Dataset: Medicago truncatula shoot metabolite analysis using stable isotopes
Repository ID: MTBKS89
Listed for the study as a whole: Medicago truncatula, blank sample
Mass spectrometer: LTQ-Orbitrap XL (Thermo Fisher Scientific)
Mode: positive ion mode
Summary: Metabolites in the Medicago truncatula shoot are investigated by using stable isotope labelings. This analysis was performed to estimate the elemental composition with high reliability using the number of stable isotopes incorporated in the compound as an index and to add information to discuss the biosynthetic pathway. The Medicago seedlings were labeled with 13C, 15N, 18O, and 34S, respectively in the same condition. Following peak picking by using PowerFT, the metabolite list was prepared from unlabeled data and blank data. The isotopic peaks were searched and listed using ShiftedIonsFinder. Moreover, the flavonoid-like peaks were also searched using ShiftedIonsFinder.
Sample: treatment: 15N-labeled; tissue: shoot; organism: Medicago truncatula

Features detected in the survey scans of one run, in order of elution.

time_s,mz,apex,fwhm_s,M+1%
1258,409.184,1.5e5,10,19
1258,521.180,1.3e5,7,-
1260,684.268,7.5e5,8,-
1260,380.629,3.0e5,8,27
1260,703.260,2.5e5,8,26
1260,698.304,1.3e5,8,-
1262,514.219,4.4e5,8,50
1262,517.210,3.0e5,8,-
1262,352.161,2.1e5,11,17
1264,658.235,3.1e5,9,35
1264,624.287,2.8e5,9,33
1264,623.198,2.4e5,9,40
1264,663.191,1.2e5,9,-
1266,329.158,8.1e5,11,15
1266,145.123,7.6e5,9,7
1266,324.202,3.6e5,11,-
1266,462.161,3.2e5,9,-
1266,467.117,2.3e5,9,15
1266,492.172,2.3e5,9,-
1266,493.135,2.0e5,11,-
1266,193.578,1.9e5,9,-
1266,219.100,1.6e5,9,-
1266,550.250,1.4e5,11,-
1266,497.128,1.4e5,9,-
1266,127.112,1.3e5,11,-
1266,454.229,1.3e5,19,-
1268,475.146,5.7e5,9,21
1268,508.240,2.4e5,11,29
1268,351.119,1.7e5,7,-
1268,503.119,1.5e5,9,-
1271,378.140,2.5e5,11,-
1271,326.181,2.0e5,9,-
1271,281.165,1.5e5,9,-
1271,383.096,1.3e5,9,-
1271,309.155,1.2e5,9,-
1273,490.229,7.6e5,9,25
1273,495.185,5.8e5,9,21
1273,207.138,3.9e5,9,13
1273,455.192,3.2e5,9,21
1273,256.078,3.0e5,9,-
